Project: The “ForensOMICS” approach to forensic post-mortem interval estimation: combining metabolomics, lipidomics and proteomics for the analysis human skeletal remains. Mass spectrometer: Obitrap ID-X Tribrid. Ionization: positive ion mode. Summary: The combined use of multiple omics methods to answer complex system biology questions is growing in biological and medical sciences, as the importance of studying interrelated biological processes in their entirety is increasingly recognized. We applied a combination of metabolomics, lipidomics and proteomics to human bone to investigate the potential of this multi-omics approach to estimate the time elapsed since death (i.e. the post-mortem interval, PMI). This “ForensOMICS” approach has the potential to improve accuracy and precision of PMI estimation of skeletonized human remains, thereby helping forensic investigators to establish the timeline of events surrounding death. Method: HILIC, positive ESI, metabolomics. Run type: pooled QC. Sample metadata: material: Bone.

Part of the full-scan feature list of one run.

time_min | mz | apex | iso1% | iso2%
9.99 | 324.9462 | 7.5e4 | - | -
9.99 | 393.1859 | 6.3e4 | - | -
9.99 | 231.1447 | 6.1e4 | - | -
9.99 | 392.1906 | 5.6e4 | - | -
9.99 | 453.2456 | 5.4e4 | - | -
10.00 | 324.1637 | 5.8e4 | - | -
10.00 | 378.1749 | 5.7e4 | - | -
10.00 | 475.2271 | 5.1e4 | - | -
10.01 | 129.0656 | 8.3e4 | - | -
10.01 | 281.1216 | 5.8e4 | - | -
10.02 | 372.1877 | 8.0e4 | 20 | -
10.04 | 125.9860 | 1.3e5 | - | -
10.04 | 382.2087 | 9.8e4 | - | -
10.04 | 173.4605 | 9.0e4 | - | -
10.04 | 509.2713 | 6.8e4 | - | -
10.04 | 435.1961 | 6.1e4 | - | -
10.05 | 413.2144 | 5.9e4 | - | -
10.07 | 494.8115 | 5.9e4 | - | -
10.09 | 301.1502 | 8.5e4 | 14 | -
10.09 | 246.1444 | 6.4e4 | - | -
10.18 | 203.0401 | 1.4e5 | - | -
10.18 | 339.0150 | 7.0e4 | - | -
10.18 | 230.1972 | 6.7e4 | - | -
10.18 | 244.1288 | 8.4e4 | - | -
10.18 | 769.5453 | 8.3e4 | - | -
10.19 | 182.9849 | 2.2e5 | - | -
10.19 | 189.1344 | 1.5e5 | - | -
10.19 | 113.9635 | 1.2e5 | - | -
10.19 | 159.9689 | 1.1e5 | - | -
10.24 | 173.0918 | 1.5e5 | - | -
10.24 | 229.1179 | 8.9e4 | - | -
10.24 | 341.1251 | 5.3e4 | - | -
10.24 | 712.0052 | 5.2e4 | - | -
10.32 | 228.1815 | 8.6e4 | - | -
10.34 | 164.0292 | 5.7e4 | - | -
10.35 | 637.4673 | 2.1e5 | 76 | -
10.35 | 615.4541 | 1.9e5 | 70 | -
10.35 | 659.4807 | 1.8e5 | 85 | -
10.35 | 681.4927 | 1.8e5 | 65 | -
10.35 | 593.4413 | 1.7e5 | 52 | -
10.35 | 571.4281 | 1.6e5 | 69 | -
10.35 | 703.5064 | 1.5e5 | 82 | -
10.35 | 747.5329 | 1.4e5 | 68 | -
10.35 | 725.5196 | 1.4e5 | 84 | -
10.35 | 549.4152 | 1.3e5 | 80 | -
10.35 | 601.4387 | 1.1e5 | 76 | -
10.35 | 527.4020 | 1.1e5 | 62 | -
10.35 | 623.4516 | 1.0e5 | 58 | -
10.35 | 322.1481 | 1.0e5 | 10 | -
10.35 | 645.4650 | 1.0e5 | 66 | -
10.35 | 579.4256 | 9.1e4 | 65 | -
10.35 | 505.3895 | 8.8e4 | 59 | -
10.35 | 689.4906 | 8.8e4 | 29 | -
10.35 | 667.4777 | 8.5e4 | 87 | -
10.35 | 535.3996 | 8.1e4 | 55 | -
10.35 | 770.0475 | 8.1e4 | 20 | -
10.35 | 711.5040 | 7.9e4 | - | -
10.35 | 557.4123 | 7.3e4 | - | -
10.35 | 791.5586 | 7.0e4 | - | -
10.35 | 733.5170 | 6.0e4 | 87 | -
10.35 | 755.5303 | 5.5e4 | 31 | -
10.35 | 491.3737 | 5.3e4 | 63 | -
10.35 | 513.3866 | 5.3e4 | 73 | -
10.39 | 287.2437 | 1.9e5 | 14 | -
10.40 | 125.9860 | 1.7e5 | - | -
10.43 | 285.1552 | 9.6e4 | - | -
10.43 | 307.1372 | 5.4e4 | - | -
10.47 | 156.1493 | 2.7e5 | 7 | -
10.51 | 118.0860 | 2.2e5 | - | -
10.51 | 792.0595 | 7.0e4 | - | -
10.51 | 246.1556 | 6.9e4 | - | -
10.51 | 748.5354 | 5.7e4 | - | -
10.51 | 372.2594 | 5.6e4 | - | -
10.51 | 173.4589 | 5.5e4 | - | -
10.53 | 113.9634 | 3.5e5 | - | -
10.53 | 125.9860 | 3.5e5 | - | -
10.53 | 165.9826 | 2.9e5 | - | -
10.53 | 159.9689 | 2.8e5 | - | -
10.53 | 139.9876 | 2.0e5 | - | -
10.53 | 124.0867 | 1.1e5 | - | -
10.53 | 223.9879 | 1.0e5 | - | -
10.53 | 303.8831 | 9.6e4 | - | -
10.53 | 356.1925 | 9.5e4 | - | -
10.53 | 200.9721 | 8.8e4 | - | -
10.53 | 139.9630 | 6.5e4 | - | -
10.53 | 494.8113 | 5.8e4 | - | -
10.53 | 306.8927 | 5.6e4 | - | -
10.56 | 365.1056 | 5.6e4 | - | -
10.57 | 557.4122 | 7.4e4 | 78 | -
10.60 | 501.2451 | 1.1e5 | 33 | -
10.60 | 146.9801 | 1.0e5 | - | -
10.64 | 182.9848 | 2.4e5 | - | -
10.64 | 159.9689 | 1.3e5 | - | -
10.64 | 113.9635 | 8.7e4 | - | -
10.67 | 258.1096 | 3.4e5 | 10 | -
10.67 | 283.1876 | 7.3e4 | - | -
10.68 | 281.1216 | 5.8e4 | - | -
10.70 | 130.0497 | 1.3e5 | - | -
10.70 | 191.0400 | 1.0e5 | - | -
10.71 | 147.0762 | 6.1e4 | - | -
10.74 | 198.1234 | 2.7e5 | 10 | -
10.74 | 285.2029 | 2.2e5 | 13 | -
10.77 | 416.2853 | 6.1e4 | - | -
10.79 | 112.0867 | 1.8e5 | - | -
10.81 | 141.9584 | 2.2e5 | - | -
10.81 | 184.9852 | 1.1e5 | - | -
10.81 | 139.9877 | 1.0e5 | - | -
10.81 | 140.9955 | 5.2e4 | - | -
10.84 | 188.1754 | 4.2e5 | 10 | -
10.84 | 125.9860 | 2.3e5 | - | -
10.84 | 173.4595 | 1.0e5 | - | -
10.86 | 159.9689 | 6.5e4 | - | -
10.86 | 124.0867 | 6.5e4 | - | -
10.87 | 558.2661 | 8.1e4 | 36 | -
10.89 | 202.1660 | 9.5e4 | - | -
10.93 | 141.9583 | 2.2e5 | - | -
10.93 | 182.9848 | 9.7e4 | - | -
10.93 | 127.0581 | 7.8e4 | - | -
10.95 | 118.0860 | 2.4e5 | - | -
10.95 | 689.9922 | 6.4e4 | - | -
10.95 | 813.5714 | 5.5e4 | 41 | -
10.95 | 712.0059 | 5.1e4 | - | -
11.00 | 143.9966 | 9.7e4 | - | -
11.02 | 125.9860 | 2.8e5 | - | -
11.02 | 141.9583 | 1.9e5 | - | -
11.02 | 173.4604 | 6.6e4 | - | -
11.02 | 187.1260 | 5.8e4 | - | -
11.05 | 124.0867 | 8.0e4 | - | -
11.10 | 220.1501 | 6.4e4 | 35 | -
11.14 | 118.0860 | 2.3e5 | - | -
11.18 | 125.9861 | 2.4e5 | - | -
11.19 | 259.1873 | 1.4e5 | 9 | -
11.20 | 127.0581 | 8.3e4 | - | -
11.21 | 365.1057 | 1.7e5 | 15 | -
11.21 | 433.0927 | 1.0e5 | 14 | -
11.21 | 427.0757 | 6.4e4 | - | -
11.22 | 532.0090 | 5.1e4 | - | -
11.24 | 188.1503 | 2.7e5 | 8 | -
11.24 | 118.0860 | 2.2e5 | - | -
11.39 | 220.9342 | 1.2e5 | - | -
11.39 | 152.9469 | 5.3e4 | - | -
11.41 | 124.0867 | 8.9e4 | - | -
11.43 | 143.9966 | 1.1e5 | - | -
11.49 | 118.0860 | 2.3e5 | - | -
11.53 | 114.0660 | 8.7e4 | - | -
11.53 | 527.9035 | 5.2e4 | - | -
11.61 | 124.0867 | 1.3e5 | - | -
11.74 | 124.0867 | 1.8e5 | - | -
11.75 | 494.8112 | 6.6e4 | - | -
11.79 | 124.0867 | 1.7e5 | - | -
11.79 | 202.2274 | 1.5e5 | 14 | -
11.88 | 114.0659 | 1.0e5 | - | -
11.92 | 303.8831 | 1.0e5 | - | -
11.93 | 174.1347 | 1.0e5 | - | -
12.12 | 303.8831 | 9.5e4 | - | -
12.12 | 471.7950 | 5.4e4 | - | -
12.15 | 328.2325 | 8.5e4 | 14 | -
12.17 | 114.0660 | 1.9e5 | - | -
12.17 | 328.2661 | 7.6e4 | - | -
12.17 | 494.8113 | 7.5e4 | - | -
12.17 | 297.2419 | 7.5e4 | - | -
12.17 | 133.0857 | 6.3e4 | - | -
12.17 | 295.2263 | 6.2e4 | - | -
12.17 | 279.2314 | 5.7e4 | - | -
12.17 | 471.7953 | 5.6e4 | - | -
12.17 | 372.2230 | 5.3e4 | - | -
12.17 | 328.1960 | 5.2e4 | - | -
12.24 | 130.1588 | 3.3e5 | 13 | -
12.24 | 118.0860 | 3.0e5 | - | -
12.24 | 145.0969 | 2.6e5 | - | -
12.24 | 328.2323 | 2.3e5 | 12 | -
12.24 | 284.2062 | 1.8e5 | - | -
12.24 | 372.2592 | 1.6e5 | 14 | -
12.24 | 637.9685 | 1.6e5 | 41 | -
12.24 | 416.2852 | 1.3e5 | 20 | -
12.24 | 240.1800 | 1.2e5 | - | -
12.24 | 704.0079 | 1.1e5 | - | -
12.24 | 769.5447 | 1.1e5 | 73 | -
12.24 | 460.3114 | 1.1e5 | 24 | -
12.24 | 667.4775 | 1.0e5 | - | -
12.24 | 504.3374 | 8.5e4 | - | -
12.24 | 535.3989 | 7.8e4 | - | -
12.24 | 791.5584 | 7.6e4 | - | -
12.24 | 393.2095 | 7.6e4 | - | -
12.24 | 689.4903 | 7.6e4 | - | -
12.24 | 261.1304 | 6.7e4 | - | -
12.24 | 755.5284 | 6.4e4 | - | -
12.24 | 305.1564 | 6.3e4 | - | -
12.24 | 192.1380 | 6.0e4 | - | -
12.24 | 349.1831 | 5.8e4 | - | -
12.24 | 712.0053 | 5.5e4 | - | -
12.24 | 579.9269 | 5.3e4 | - | -
12.26 | 419.3156 | 6.2e4 | - | -
12.38 | 124.0868 | 4.1e5 | - | -
12.53 | 121.9659 | 6.1e4 | - | -
12.54 | 164.9202 | 1.0e5 | - | -
12.56 | 262.8874 | 1.5e5 | - | -
12.56 | 376.8204 | 5.6e4 | - | -
12.57 | 142.9383 | 1.3e5 | - | -
12.58 | 371.8650 | 7.9e4 | - | -
12.59 | 486.8584 | 5.4e4 | - | -
12.60 | 366.9096 | 1.0e5 | - | -
12.61 | 292.9416 | 5.7e4 | - | -
12.63 | 141.9584 | 4.2e5 | - | -
12.63 | 182.9848 | 2.0e5 | - | -
12.63 | 165.9826 | 1.2e5 | - | -
12.63 | 159.9689 | 1.1e5 | - | -
12.63 | 113.9635 | 1.0e5 | - | -
12.63 | 139.9877 | 8.9e4 | - | -
12.64 | 252.9767 | 7.7e4 | - | -
12.64 | 381.8741 | 7.6e4 | - | -
12.64 | 481.9029 | 6.2e4 | - | -
12.68 | 218.9744 | 9.2e4 | - | -
12.69 | 118.0860 | 3.2e5 | - | -
12.71 | 297.8970 | 6.1e4 | - | -
12.71 | 376.8203 | 5.1e4 | - | -
12.78 | 164.9202 | 8.4e4 | - | -
12.79 | 689.9921 | 5.9e4 | - | -
12.89 | 113.9635 | 7.4e4 | - | -
12.89 | 165.9826 | 6.2e4 | - | -
12.89 | 557.9139 | 5.2e4 | - | -
12.90 | 114.0660 | 1.7e5 | - | -
12.91 | 128.0190 | 1.7e5 | - | -
12.99 | 128.0190 | 3.3e5 | - | -
13.00 | 110.0085 | 1.8e5 | 14 | 15
13.00 | 127.0581 | 1.0e5 | - | -
13.00 | 202.9968 | 9.5e4 | 12 | 15
13.02 | 114.0659 | 1.5e5 | - | -
13.04 | 128.0190 | 2.6e5 | - | -
13.05 | 130.1588 | 2.9e5 | - | -
13.05 | 388.2543 | 2.3e5 | - | -
13.05 | 432.2800 | 2.2e5 | 22 | -
13.05 | 476.3061 | 1.9e5 | 28 | -
13.05 | 114.0660 | 1.5e5 | - | -
13.05 | 328.2325 | 1.3e5 | 18 | -
13.05 | 520.3321 | 1.3e5 | 30 | -
13.05 | 372.2595 | 1.3e5 | - | -
13.05 | 284.2063 | 1.1e5 | - | -
13.05 | 327.2008 | 1.1e5 | - | -
13.05 | 608.3842 | 9.8e4 | 29 | -
13.05 | 564.3581 | 9.7e4 | - | -
13.05 | 416.2855 | 9.1e4 | - | -
13.05 | 460.3115 | 7.7e4 | - | -
13.05 | 667.4777 | 7.6e4 | - | -
13.05 | 240.1802 | 7.1e4 | - | -
13.05 | 652.4102 | 6.4e4 | - | -
13.05 | 504.3374 | 5.9e4 | - | -
13.07 | 124.0867 | 3.1e5 | - | -
13.19 | 118.0860 | 2.3e5 | - | -
13.19 | 284.2062 | 1.1e5 | - | -
13.19 | 240.1800 | 9.7e4 | - | -
13.19 | 372.2591 | 9.3e4 | - | -
13.19 | 416.2853 | 8.3e4 | - | -
13.19 | 659.9819 | 8.2e4 | 24 | -
13.19 | 645.4642 | 6.4e4 | - | -
13.19 | 791.5582 | 5.3e4 | - | -
13.24 | 114.0660 | 1.8e5 | - | -
13.24 | 346.2770 | 1.3e5 | - | -
13.34 | 118.0860 | 1.9e5 | - | -
13.38 | 372.2593 | 1.0e5 | 21 | -
13.38 | 284.2062 | 1.0e5 | - | -
13.38 | 681.9948 | 7.9e4 | - | -
13.38 | 769.5451 | 6.3e4 | - | -
13.38 | 504.3373 | 6.0e4 | - | -
13.38 | 652.4103 | 5.9e4 | 46 | -
13.38 | 696.4359 | 5.6e4 | 27 | -
13.40 | 328.2324 | 1.5e5 | - | -
13.40 | 593.4411 | 1.1e5 | - | -
13.40 | 637.4671 | 1.1e5 | - | -
13.40 | 564.3580 | 1.0e5 | - | -
13.40 | 240.1802 | 8.2e4 | - | -
13.40 | 571.4279 | 7.9e4 | - | -
13.40 | 460.3115 | 7.5e4 | 16 | -
13.40 | 416.2854 | 6.8e4 | - | -
13.52 | 118.0860 | 1.8e5 | - | -
13.52 | 328.2324 | 1.1e5 | - | -
13.52 | 284.2063 | 1.1e5 | - | -
13.52 | 372.2594 | 8.2e4 | - | -
13.52 | 240.1802 | 7.3e4 | - | -
13.52 | 416.2853 | 7.1e4 | - | -
13.55 | 460.3116 | 5.9e4 | 31 | -
13.58 | 118.0860 | 1.9e5 | 5 | -
13.58 | 114.0660 | 1.5e5 | - | -
13.58 | 615.9558 | 6.0e4 | - | -
13.58 | 288.9213 | 5.9e4 | - | -
13.58 | 748.0340 | 5.9e4 | - | -
13.60 | 220.9342 | 7.2e4 | - | -
13.60 | 418.8799 | 5.0e4 | - | -
13.69 | 102.9701 | 1.1e5 | - | -
13.69 | 162.0072 | 6.0e4 | - | -
13.72 | 282.9046 | 3.3e5 | 5 | -
13.72 | 344.8753 | 1.9e5 | - | -
13.72 | 412.8629 | 1.9e5 | - | -
13.72 | 385.9023 | 1.2e5 | - | -
13.72 | 218.9744 | 9.7e4 | - | -
13.72 | 129.9789 | 6.7e4 | - | -
13.72 | 448.8340 | 6.7e4 | - | -
13.72 | 307.9055 | 6.3e4 | - | -
13.72 | 461.8030 | 6.1e4 | - | -
13.72 | 480.8501 | 6.1e4 | - | -
13.72 | 300.9151 | 5.5e4 | - | -
13.72 | 516.8207 | 5.3e4 | - | -
13.73 | 474.8329 | 2.4e5 | 9 | -
13.73 | 350.8923 | 1.3e5 | - | -
13.73 | 542.8200 | 1.1e5 | - | -
13.73 | 386.8640 | 5.3e4 | - | -
13.75 | 232.9278 | 4.2e5 | 4 | -
13.75 | 362.8859 | 2.1e5 | - | -
13.75 | 604.7905 | 1.0e5 | - | -
13.75 | 273.9543 | 9.4e4 | - | -
13.75 | 250.9383 | 7.0e4 | - | -
13.75 | 112.9782 | 6.7e4 | - | -
13.75 | 144.9918 | 5.1e4 | - | -
13.76 | 130.1588 | 1.6e5 | - | -
13.76 | 672.7776 | 6.0e4 | - | -
13.76 | 316.9136 | 5.4e4 | - | -
13.77 | 571.4280 | 8.1e4 | 21 | -
13.77 | 305.1566 | 5.1e4 | - | -
13.78 | 141.9583 | 2.9e5 | - | -
13.78 | 113.9635 | 5.9e4 | - | -
13.79 | 284.2062 | 6.1e4 | - | -
13.82 | 293.8976 | 7.6e4 | - | -
13.83 | 118.0859 | 1.2e5 | - | -
13.85 | 615.4541 | 1.0e5 | - | -
13.85 | 372.2593 | 7.3e4 | - | -
13.85 | 769.5451 | 6.0e4 | 83 | -
13.85 | 791.5579 | 5.1e4 | - | -
13.89 | 126.0579 | 5.4e4 | - | -
13.96 | 124.0868 | 3.1e5 | 6 | -
13.97 | 102.9701 | 9.4e4 | - | -
14.07 | 114.0660 | 1.8e5 | - | -
14.07 | 173.4586 | 7.8e4 | - | -
14.07 | 110.0598 | 5.6e4 | - | -
14.08 | 124.0867 | 1.6e5 | - | -
14.08 | 102.9700 | 5.6e4 | - | -
14.10 | 593.4408 | 1.0e5 | 67 | -
14.10 | 659.4800 | 9.2e4 | 39 | -
14.10 | 725.5192 | 7.9e4 | - | -
14.10 | 704.0076 | 6.3e4 | - | -
14.10 | 557.4122 | 5.3e4 | - | -
14.10 | 792.0582 | 5.1e4 | - | -
14.18 | 159.9689 | 8.0e4 | - | -
14.24 | 141.9584 | 2.3e5 | - | -
14.24 | 182.9848 | 1.1e5 | - | -
14.30 | 130.1588 | 2.7e5 | - | -
14.32 | 173.4605 | 6.6e4 | - | -
14.40 | 637.4670 | 1.3e5 | - | -
14.40 | 372.2592 | 1.1e5 | - | -
14.40 | 284.2062 | 1.1e5 | - | -
14.40 | 571.4277 | 9.6e4 | - | -
14.40 | 615.9556 | 9.1e4 | - | -
14.40 | 725.5195 | 9.0e4 | - | -
14.40 | 416.2853 | 8.3e4 | - | -
14.40 | 704.0080 | 7.0e4 | 52 | -
14.40 | 460.3116 | 6.6e4 | - | -
14.40 | 770.0469 | 6.5e4 | - | -
14.40 | 667.4777 | 5.5e4 | - | -
14.40 | 179.0348 | 5.4e4 | - | -
14.41 | 593.4409 | 9.2e4 | 73 | -
14.41 | 527.4015 | 5.4e4 | - | -
14.43 | 124.0867 | 3.6e5 | - | -
14.48 | 118.0860 | 2.8e5 | - | -
14.48 | 432.2799 | 2.3e5 | - | -
14.48 | 114.0660 | 1.7e5 | - | -
14.48 | 681.4924 | 1.4e5 | 86 | -
14.48 | 328.2324 | 1.2e5 | - | -
14.48 | 564.3580 | 1.2e5 | - | -
14.48 | 703.5059 | 1.0e5 | 35 | -
14.48 | 214.9172 | 9.9e4 | - | -
14.48 | 608.3842 | 9.8e4 | 33 | -
14.48 | 615.4539 | 8.2e4 | - | -
14.48 | 240.1800 | 8.1e4 | - | -
14.48 | 192.1380 | 8.1e4 | 17 | -
14.48 | 623.4509 | 7.9e4 | 44 | -
14.48 | 747.5319 | 7.5e4 | - | -
14.48 | 579.4249 | 7.3e4 | - | -
14.48 | 659.9818 | 7.1e4 | - | -
14.48 | 726.0205 | 7.0e4 | 103 | -
14.48 | 637.9686 | 6.2e4 | 60 | -
14.48 | 616.4578 | 6.1e4 | - | -
14.48 | 791.5585 | 5.9e4 | 107 | -
14.48 | 460.3111 | 5.6e4 | - | -
14.48 | 601.4385 | 5.6e4 | - | -
14.48 | 505.3892 | 5.3e4 | - | -
14.48 | 645.9663 | 5.0e4 | - | -
14.52 | 141.9584 | 2.3e5 | - | -
14.52 | 113.9634 | 6.3e4 | - | -
14.57 | 118.0860 | 2.0e5 | - | -
14.57 | 372.2593 | 5.7e4 | - | -
14.69 | 770.0471 | 5.6e4 | - | -
14.69 | 118.0860 | 1.9e5 | 6 | -
14.69 | 284.2063 | 6.4e4 | - | -
14.76 | 114.0660 | 1.6e5 | - | -
14.79 | 124.0867 | 2.9e5 | - | -
14.83 | 118.0860 | 2.4e5 | - | -
14.83 | 571.4279 | 1.1e5 | - | -
14.83 | 681.4928 | 1.1e5 | - | -
14.83 | 659.9821 | 1.0e5 | - | -
14.83 | 240.1802 | 7.7e4 | - | -
14.83 | 748.0337 | 7.4e4 | - | -
14.83 | 601.4387 | 6.4e4 | 68 | -
14.83 | 460.3115 | 5.6e4 | - | -
14.83 | 770.0474 | 5.5e4 | - | -
14.86 | 372.2594 | 1.4e5 | 19 | -
14.86 | 284.2063 | 1.2e5 | - | -
14.86 | 328.2325 | 1.1e5 | - | -
14.86 | 681.9953 | 8.3e4 | - | -
14.86 | 416.2855 | 7.9e4 | - | -
14.87 | 124.0867 | 3.3e5 | - | -
14.87 | 114.0660 | 1.5e5 | - | -
14.88 | 645.4646 | 7.3e4 | - | -
14.88 | 792.0607 | 5.4e4 | - | -
14.88 | 689.4905 | 5.2e4 | - | -
14.89 | 615.4541 | 9.9e4 | - | -
